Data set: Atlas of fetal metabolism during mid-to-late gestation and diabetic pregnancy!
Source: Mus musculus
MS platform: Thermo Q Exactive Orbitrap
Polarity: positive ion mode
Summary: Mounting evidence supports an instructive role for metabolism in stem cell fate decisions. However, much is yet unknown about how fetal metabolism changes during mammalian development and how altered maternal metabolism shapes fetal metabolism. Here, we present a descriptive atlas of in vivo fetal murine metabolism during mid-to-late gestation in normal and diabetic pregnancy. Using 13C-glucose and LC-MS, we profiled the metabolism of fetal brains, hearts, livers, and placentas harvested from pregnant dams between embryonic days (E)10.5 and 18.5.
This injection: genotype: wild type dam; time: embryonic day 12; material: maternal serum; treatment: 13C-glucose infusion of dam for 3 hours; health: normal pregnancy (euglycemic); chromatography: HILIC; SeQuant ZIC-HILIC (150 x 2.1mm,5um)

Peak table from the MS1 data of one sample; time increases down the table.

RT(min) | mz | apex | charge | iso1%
16.10 | 608.8375 | 9.7e3 | - | -
16.10 | 225.9664 | 7.9e3 | - | -
16.10 | 188.0265 | 7.5e3 | - | -
16.10 | 300.9086 | 6.8e3 | - | -
16.10 | 246.9220 | 6.3e3 | - | -
16.10 | 202.9329 | 5.9e3 | - | -
16.16 | 140.9710 | 7.0e4 | - | -
16.16 | 250.8906 | 3.8e4 | - | -
16.16 | 226.9035 | 3.3e4 | - | -
16.16 | 212.0143 | 2.5e4 | - | -
16.16 | 334.8725 | 1.7e4 | - | -
16.16 | 362.0214 | 1.6e4 | - | -
16.16 | 328.9087 | 1.5e4 | - | -
16.16 | 284.9189 | 1.3e4 | - | -
16.16 | 204.9220 | 1.3e4 | - | -
16.16 | 424.0217 | 1.1e4 | - | -
16.16 | 396.8726 | 1.1e4 | - | -
16.16 | 490.8678 | 1.0e4 | - | -
16.16 | 163.0288 | 1.0e4 | - | -
16.16 | 384.8782 | 9.0e3 | - | -
16.16 | 310.9108 | 8.7e3 | - | -
16.16 | 248.9112 | 8.3e3 | - | -
16.16 | 512.8504 | 8.3e3 | - | -
16.16 | 102.0130 | 6.8e3 | - | -
16.16 | 692.8196 | 5.7e3 | - | -
16.16 | 612.8097 | 5.4e3 | - | -
16.16 | 255.0681 | 4.6e3 | - | -
16.16 | 204.9122 | 4.6e3 | - | -
16.22 | 212.0627 | 2.4e4 | - | -
16.22 | 212.1288 | 2.3e4 | - | -
16.22 | 266.8958 | 1.9e4 | - | -
16.22 | 402.0140 | 1.5e4 | - | -
16.22 | 145.0184 | 1.2e4 | - | -
16.22 | 270.8931 | 9.1e3 | - | -
16.22 | 331.9301 | 7.5e3 | - | -
16.22 | 212.0730 | 6.6e3 | - | -
16.22 | 149.0592 | 5.0e3 | - | -
16.28 | 506.8475 | 8.1e3 | - | -
16.28 | 117.1386 | 5.4e3 | - | -
16.34 | 126.0547 | 5.4e3 | - | -
16.39 | 142.0051 | 3.1e4 | - | -
16.50 | 256.0577 | 7.0e4 | - | -
16.50 | 180.9632 | 5.1e4 | - | -
16.56 | 234.8795 | 1.3e5 | - | -
16.56 | 136.0211 | 5.5e4 | - | -
16.56 | 875.7711 | 4.4e4 | - | -
16.56 | 166.9742 | 3.2e4 | - | -
16.56 | 228.9503 | 3.2e4 | - | -
16.62 | 128.9450 | 1.5e5 | - | -
16.62 | 895.7828 | 1.3e5 | - | -
16.62 | 234.8188 | 1.0e5 | - | -
16.62 | 186.9560 | 9.7e4 | - | -
16.62 | 79.6467 | 8.0e4 | - | -
16.62 | 77.2043 | 7.6e4 | - | -
16.62 | 915.7902 | 7.2e4 | - | -
16.62 | 748.3272 | 7.1e4 | - | -
16.62 | 398.8834 | 6.6e4 | - | -
16.62 | 209.9717 | 6.4e4 | - | -
16.62 | 665.8182 | 5.7e4 | - | -
16.62 | 206.9425 | 5.5e4 | - | -
16.62 | 706.3370 | 5.3e4 | - | -
16.62 | 212.0319 | 5.3e4 | - | -
16.62 | 707.8072 | 5.2e4 | - | -
16.62 | 581.8352 | 4.6e4 | - | -
16.62 | 927.2820 | 4.2e4 | - | -
16.62 | 790.3189 | 3.8e4 | - | -
16.62 | 124.0966 | 3.6e4 | - | -
16.62 | 184.9605 | 2.6e4 | - | -
16.67 | 552.8085 | 4.1e5 | - | -
16.67 | 822.7905 | 4.0e5 | 1 | 17
16.67 | 614.8088 | 3.8e5 | - | -
16.67 | 862.8094 | 3.7e5 | 1 | 16
16.67 | 946.7916 | 3.6e5 | - | -
16.67 | 758.8177 | 3.5e5 | - | -
16.67 | 105.0423 | 3.4e5 | - | -
16.67 | 698.7905 | 3.3e5 | - | -
16.67 | 842.8004 | 2.8e5 | - | -
16.67 | 685.8267 | 2.7e5 | - | -
16.67 | 559.8537 | 2.7e5 | - | -
16.67 | 747.8268 | 2.7e5 | - | -
16.67 | 727.8181 | 2.7e5 | - | -
16.67 | 601.8450 | 2.7e5 | - | -
16.67 | 906.7729 | 2.6e5 | - | -
16.67 | 147.9976 | 2.6e5 | - | -
16.67 | 643.8356 | 2.5e5 | - | -
16.67 | 636.7905 | 2.4e5 | - | -
16.67 | 789.8178 | 2.3e5 | - | -
16.67 | 769.8088 | 2.1e5 | - | -
16.67 | 811.8000 | 2.0e5 | - | -
16.67 | 211.9510 | 2.0e5 | - | -
16.67 | 537.8717 | 1.9e5 | - | -
16.67 | 760.7902 | 1.9e5 | - | -
16.67 | 506.8717 | 1.6e5 | - | -
16.67 | 612.8360 | 1.4e5 | - | -
16.67 | 528.8541 | 1.4e5 | - | -
16.67 | 517.8627 | 1.4e5 | - | -
16.67 | 782.7723 | 1.4e5 | - | -
16.67 | 658.7717 | 1.3e5 | - | -
16.67 | 853.7909 | 1.3e5 | - | -
16.67 | 926.7822 | 1.3e5 | - | -
16.67 | 314.9015 | 1.2e5 | - | -
16.67 | 70.3156 | 1.2e5 | - | -
16.67 | 696.8171 | 1.2e5 | - | -
16.67 | 720.7718 | 1.1e5 | - | -
16.67 | 317.9148 | 1.1e5 | - | -
16.67 | 664.3462 | 1.1e5 | 2 | 59
16.67 | 780.7995 | 1.0e5 | - | -
16.67 | 759.3189 | 1.0e5 | - | -
16.67 | 804.7540 | 9.6e4 | - | -
16.67 | 990.7545 | 9.5e4 | - | -
16.67 | 475.8714 | 9.4e4 | - | -
16.67 | 104.0083 | 9.2e4 | - | -
16.67 | 873.8004 | 9.2e4 | - | -
16.67 | 622.3551 | 8.9e4 | 2 | 59
16.67 | 770.3090 | 8.7e4 | - | -
16.67 | 928.7551 | 8.2e4 | - | -
16.67 | 686.3278 | 7.4e4 | - | -
16.67 | 484.8934 | 7.2e4 | - | -
16.67 | 539.8448 | 6.9e4 | - | -
16.67 | 644.3374 | 6.3e4 | - | -
16.67 | 844.7716 | 6.2e4 | - | -
16.67 | 72.7580 | 6.0e4 | - | -
16.67 | 602.3465 | 6.0e4 | - | -
16.67 | 623.8270 | 5.9e4 | - | -
16.67 | 580.3646 | 5.6e4 | - | -
16.67 | 88.9781 | 5.4e4 | - | -
16.67 | 379.9147 | 5.2e4 | - | -
16.67 | 273.9510 | 5.2e4 | - | -
16.67 | 145.9796 | 5.0e4 | - | -
16.67 | 854.2919 | 5.0e4 | - | -
16.67 | 251.9433 | 4.9e4 | - | -
16.67 | 812.3013 | 3.8e4 | - | -
16.67 | 84.9634 | 3.7e4 | - | -
16.67 | 98.3094 | 3.6e4 | - | -
16.67 | 791.7902 | 3.5e4 | - | -
16.72 | 169.0039 | 3.7e5 | - | -
16.72 | 629.8407 | 2.6e5 | - | -
16.72 | 640.8318 | 2.3e5 | - | -
16.72 | 128.9390 | 2.2e5 | - | -
16.72 | 724.8134 | 2.1e5 | - | -
16.72 | 671.8312 | 2.1e5 | - | -
16.72 | 598.8407 | 2.1e5 | - | -
16.72 | 682.8228 | 1.9e5 | - | -
16.72 | 128.9596 | 1.8e5 | - | -
16.72 | 766.8050 | 1.8e5 | - | -
16.72 | 713.8225 | 1.7e5 | - | -
16.72 | 235.0123 | 1.5e5 | - | -
16.72 | 609.8314 | 1.4e5 | - | -
16.72 | 892.7770 | 1.3e5 | - | -
16.72 | 592.7998 | 1.1e5 | - | -
16.72 | 190.9533 | 1.1e5 | - | -
16.72 | 297.0526 | 1.0e5 | - | -
16.72 | 651.8227 | 9.7e4 | - | -
16.72 | 168.9550 | 9.2e4 | - | -
16.72 | 127.9692 | 9.0e4 | - | -
16.72 | 633.3465 | 8.7e4 | - | -
16.72 | 275.0293 | 7.7e4 | - | -
16.72 | 296.9308 | 6.8e4 | - | -
16.77 | 670.8007 | 4.0e5 | - | -
16.77 | 816.7826 | 3.9e5 | - | -
16.77 | 462.8182 | 3.8e5 | - | -
16.77 | 794.8007 | 3.0e5 | - | -
16.77 | 900.7645 | 2.7e5 | - | -
16.77 | 168.9231 | 2.7e5 | - | -
16.77 | 524.8185 | 2.7e5 | - | -
16.77 | 168.9709 | 2.4e5 | - | -
16.77 | 692.7821 | 2.1e5 | - | -
16.77 | 608.8000 | 2.0e5 | - | -
16.77 | 754.7827 | 1.9e5 | - | -
16.77 | 128.9731 | 1.8e5 | - | -
16.77 | 544.8539 | 1.6e5 | - | -
16.77 | 168.9513 | 1.5e5 | - | -
16.77 | 630.7827 | 1.5e5 | - | -
16.77 | 587.8498 | 1.4e5 | - | -
16.77 | 546.8004 | 1.4e5 | - | -
16.77 | 556.8503 | 1.3e5 | - | -
16.77 | 838.7646 | 1.3e5 | - | -
16.77 | 568.7817 | 1.2e5 | - | -
16.77 | 502.8106 | 1.1e5 | - | -
16.77 | 714.7648 | 9.1e4 | - | -
16.77 | 168.9753 | 8.0e4 | - | -
16.77 | 168.9308 | 5.5e4 | - | -
16.77 | 91.2860 | 3.3e4 | - | -
16.82 | 748.7748 | 2.7e5 | - | -
16.82 | 224.9116 | 2.3e5 | - | -
16.82 | 292.8807 | 2.2e5 | - | -
16.82 | 144.9444 | 1.8e5 | - | -
16.82 | 230.9070 | 1.6e5 | - | -
16.82 | 184.8926 | 1.0e5 | - | -
16.82 | 128.9420 | 8.7e4 | - | -
16.82 | 128.9625 | 8.3e4 | - | -
16.82 | 292.9066 | 8.1e4 | - | -
16.82 | 358.8517 | 7.3e4 | - | -
16.82 | 376.8888 | 7.0e4 | - | -
16.88 | 434.8284 | 4.1e5 | - | -
16.88 | 642.8103 | 3.4e5 | - | -
16.88 | 518.8103 | 3.1e5 | - | -
16.88 | 412.8209 | 2.7e5 | - | -
16.88 | 456.8105 | 2.7e5 | - | -
16.88 | 308.8545 | 2.3e5 | - | -
16.88 | 352.8440 | 2.0e5 | - | -
16.88 | 414.8440 | 1.5e5 | - | -
16.88 | 112.9797 | 6.1e4 | - | -
16.88 | 78.9482 | 4.0e4 | - | -
16.93 | 284.8750 | 3.5e5 | - | -
16.93 | 80.9541 | 3.3e5 | - | -
16.93 | 330.8620 | 2.8e5 | - | -
16.93 | 450.8022 | 2.8e5 | - | -
16.93 | 160.9239 | 2.5e5 | - | -
16.93 | 246.8808 | 2.5e5 | - | -
16.93 | 712.7135 | 2.4e5 | - | -
16.93 | 144.9731 | 2.4e5 | - | -
16.93 | 324.8286 | 2.2e5 | - | -
16.93 | 368.8181 | 2.2e5 | - | -
16.93 | 430.8181 | 2.1e5 | - | -
16.93 | 576.8006 | 2.1e5 | - | -
16.93 | 308.8804 | 1.7e5 | - | -
16.93 | 160.9082 | 1.1e5 | - | -
16.93 | 124.9434 | 1.0e5 | - | -
16.93 | 510.7413 | 8.9e4 | - | -
16.93 | 160.8732 | 7.1e4 | - | -
16.93 | 160.9281 | 4.6e4 | - | -
16.98 | 628.7321 | 4.0e5 | - | -
16.98 | 528.7764 | 3.7e5 | - | -
16.98 | 446.7922 | 2.7e5 | - | -
16.98 | 592.7744 | 2.7e5 | - | -
16.98 | 690.7320 | 2.6e5 | - | -
16.98 | 728.6880 | 2.5e5 | - | -
16.98 | 384.7920 | 2.4e5 | - | -
16.98 | 404.7759 | 2.2e5 | - | -
16.98 | 222.9009 | 2.1e5 | - | -
16.98 | 466.7762 | 2.0e5 | - | -
16.98 | 482.7504 | 1.9e5 | - | -
16.98 | 508.7926 | 1.6e5 | - | -
16.98 | 164.8970 | 1.6e5 | - | -
16.98 | 630.7307 | 1.6e5 | - | -
16.98 | 340.8025 | 1.6e5 | - | -
16.98 | 790.6875 | 1.4e5 | - | -
16.98 | 408.8363 | 1.4e5 | - | -
16.98 | 144.9066 | 1.3e5 | - | -
16.98 | 566.7321 | 1.3e5 | - | -
16.98 | 144.8796 | 1.2e5 | - | -
16.98 | 300.8489 | 1.1e5 | - | -
16.98 | 530.7747 | 1.1e5 | - | -
16.98 | 666.6871 | 9.7e4 | - | -
16.98 | 460.7413 | 7.8e4 | - | -
16.98 | 610.7480 | 5.7e4 | - | -
16.98 | 94.9255 | 4.9e4 | - | -
16.98 | 78.9373 | 4.6e4 | - | -
17.03 | 544.7504 | 3.9e5 | - | -
17.03 | 608.7485 | 3.6e5 | - | -
17.03 | 400.7661 | 2.9e5 | - | -
17.03 | 706.7057 | 2.8e5 | - | -
17.03 | 160.9221 | 2.7e5 | - | -
17.03 | 744.6616 | 2.7e5 | - | -
17.03 | 646.7044 | 2.3e5 | - | -
17.03 | 160.8462 | 2.2e5 | - | -
17.03 | 806.6622 | 1.9e5 | - | -
17.03 | 420.7498 | 1.8e5 | - | -
17.03 | 160.8941 | 1.8e5 | - | -
17.03 | 94.9050 | 1.6e5 | - | -
17.03 | 94.9538 | 1.5e5 | - | -
17.03 | 94.9395 | 1.5e5 | - | -
17.03 | 746.6607 | 1.4e5 | - | -
17.03 | 844.6175 | 1.4e5 | - | -
17.03 | 546.7484 | 1.3e5 | - | -
17.03 | 582.7059 | 1.2e5 | - | -
17.03 | 708.7045 | 1.2e5 | - | -
17.03 | 828.6437 | 1.2e5 | - | -
17.03 | 808.6599 | 1.2e5 | - | -
17.03 | 766.6431 | 1.2e5 | - | -
17.03 | 302.8082 | 1.1e5 | - | -
17.03 | 928.5996 | 1.0e5 | - | -
17.03 | 94.9188 | 1.0e5 | - | -
17.03 | 782.6156 | 1.0e5 | - | -
17.03 | 682.6608 | 9.7e4 | - | -
17.03 | 846.6160 | 8.6e4 | - | -
17.03 | 944.5732 | 8.6e4 | - | -
17.03 | 464.7635 | 8.1e4 | - | -
17.03 | 220.8631 | 7.7e4 | - | -
17.03 | 364.8078 | 7.5e4 | - | -
17.03 | 178.8974 | 7.0e4 | - | -
17.03 | 520.7063 | 6.8e4 | - | -
17.03 | 264.8527 | 6.6e4 | - | -
17.03 | 882.5724 | 6.6e4 | - | -
17.03 | 684.6593 | 6.0e4 | - | -
17.03 | 726.6793 | 5.9e4 | - | -
17.03 | 584.7038 | 5.9e4 | - | -
17.03 | 484.7485 | 5.8e4 | - | -
17.03 | 702.6682 | 5.1e4 | - | -
17.03 | 784.6147 | 4.6e4 | - | -
17.03 | 734.6690 | 4.6e4 | - | -
17.03 | 476.7147 | 3.9e4 | - | -
17.03 | 710.6551 | 3.3e4 | - | -
17.03 | 102.0551 | 3.2e4 | - | -
17.09 | 176.9008 | 3.6e5 | - | -
17.09 | 722.6797 | 3.5e5 | - | -
17.09 | 760.6354 | 3.0e5 | 1 | 22
17.09 | 416.7401 | 2.5e5 | - | -
17.09 | 822.6357 | 2.3e5 | - | -
17.09 | 724.6784 | 2.2e5 | - | -
17.09 | 176.8828 | 2.1e5 | - | -
17.09 | 356.7763 | 1.9e5 | - | -
17.09 | 562.7223 | 1.8e5 | - | -
17.09 | 860.5916 | 1.6e5 | - | -
17.09 | 498.7244 | 1.6e5 | - | -
17.09 | 380.7820 | 1.5e5 | - | -
17.09 | 176.8902 | 1.4e5 | - | -
17.09 | 436.7238 | 1.4e5 | - | -
17.09 | 642.6971 | 1.3e5 | - | -
17.09 | 598.6793 | 1.3e5 | - | -
17.09 | 176.8645 | 1.3e5 | - | -
17.09 | 626.7215 | 1.3e5 | - | -
17.09 | 824.6346 | 1.2e5 | - | -
17.09 | 862.5896 | 1.0e5 | - | -
17.09 | 542.7393 | 9.4e4 | - | -
17.09 | 798.5916 | 9.1e4 | - | -
17.09 | 176.8583 | 9.0e4 | - | -
17.09 | 614.6537 | 8.4e4 | - | -
17.09 | 610.7013 | 7.8e4 | - | -
17.09 | 176.8620 | 7.7e4 | - | -
17.09 | 664.6771 | 7.6e4 | - | -
17.09 | 922.5935 | 7.3e4 | - | -
17.09 | 178.8093 | 7.0e4 | - | -
17.09 | 698.6352 | 6.9e4 | - | -
17.09 | 500.7221 | 6.6e4 | - | -
17.09 | 438.7212 | 6.3e4 | - | -
17.09 | 924.5884 | 6.3e4 | - | -
17.09 | 160.9567 | 5.8e4 | - | -
17.09 | 591.7243 | 5.8e4 | - | -
17.09 | 691.6794 | 5.6e4 | - | -
17.09 | 599.7106 | 5.6e4 | - | -
17.09 | 81.9881 | 5.6e4 | - | -
17.09 | 946.5707 | 5.5e4 | - | -
17.09 | 592.7235 | 5.3e4 | - | -
17.09 | 569.7100 | 5.2e4 | - | -
17.09 | 898.5455 | 5.1e4 | - | -
17.09 | 526.7652 | 5.0e4 | - | -
17.09 | 711.6562 | 4.7e4 | - | -
17.09 | 962.5453 | 4.5e4 | - | -
17.09 | 600.7095 | 4.2e4 | - | -
17.09 | 276.8818 | 4.0e4 | - | -
17.09 | 900.5449 | 4.0e4 | - | -
17.09 | 826.6334 | 3.7e4 | - | -
17.09 | 669.6652 | 3.6e4 | - | -
17.09 | 421.1715 | 2.7e4 | - | -
17.14 | 738.6536 | 3.8e5 | 1 | 13
17.14 | 576.6979 | 3.7e5 | 1 | 10
17.14 | 370.7523 | 3.4e5 | - | -
17.14 | 676.6536 | 3.4e5 | - | -
17.14 | 176.8666 | 3.3e5 | - | -
17.14 | 176.8683 | 3.3e5 | - | -
17.14 | 176.8502 | 3.0e5 | - | -
17.14 | 240.8728 | 2.4e5 | - | -
17.14 | 678.6519 | 2.0e5 | - | -
17.14 | 838.6100 | 1.9e5 | - | -
17.14 | 776.6093 | 1.6e5 | - | -
17.14 | 280.8265 | 1.5e5 | - | -
17.14 | 840.6082 | 1.4e5 | - | -
17.14 | 372.7505 | 1.4e5 | - | -
17.14 | 778.6076 | 1.3e5 | - | -
17.14 | 876.5656 | 1.1e5 | - | -
17.14 | 176.8430 | 1.1e5 | - | -
17.14 | 480.7380 | 1.1e5 | - | -
17.14 | 318.7820 | 1.0e5 | - | -
17.14 | 514.6978 | 9.5e4 | - | -
17.14 | 342.8260 | 9.4e4 | - | -
17.14 | 442.7823 | 9.3e4 | - | -
17.14 | 98.9260 | 8.4e4 | - | -
17.14 | 288.0055 | 8.0e4 | - | -
17.14 | 243.9796 | 8.0e4 | - | -
17.14 | 236.8370 | 7.8e4 | - | -
17.14 | 176.8850 | 7.3e4 | - | -
17.14 | 680.6505 | 7.3e4 | - | -
17.14 | 742.6529 | 7.2e4 | - | -
17.14 | 178.8478 | 7.0e4 | - | -
17.14 | 878.5639 | 6.9e4 | - | -
17.14 | 452.6969 | 6.6e4 | - | -
17.14 | 178.8645 | 6.0e4 | - | -
17.14 | 619.6882 | 5.5e4 | - | -
17.14 | 516.6957 | 5.4e4 | - | -
17.14 | 938.5654 | 5.2e4 | - | -
17.14 | 418.7380 | 4.8e4 | - | -
17.14 | 616.6516 | 4.5e4 | - | -
17.14 | 650.6886 | 4.3e4 | - | -
17.14 | 700.6656 | 4.2e4 | - | -
17.14 | 618.6887 | 4.0e4 | - | -
17.14 | 940.5651 | 3.8e4 | - | -
17.14 | 814.5639 | 3.2e4 | - | -
17.14 | 138.9016 | 2.6e4 | - | -
17.19 | 176.9389 | 1.5e5 | - | -
17.19 | 176.8976 | 1.1e5 | - | -
17.19 | 176.9071 | 8.6e4 | - | -
17.19 | 176.8404 | 6.6e4 | - | -
17.19 | 277.0936 | 5.4e4 | - | -
17.19 | 198.8978 | 3.8e4 | - | -
17.19 | 254.8641 | 3.8e4 | - | -
17.25 | 143.9263 | 8.1e4 | - | -
17.25 | 198.9220 | 5.3e4 | - | -
17.25 | 199.8926 | 4.3e4 | - | -
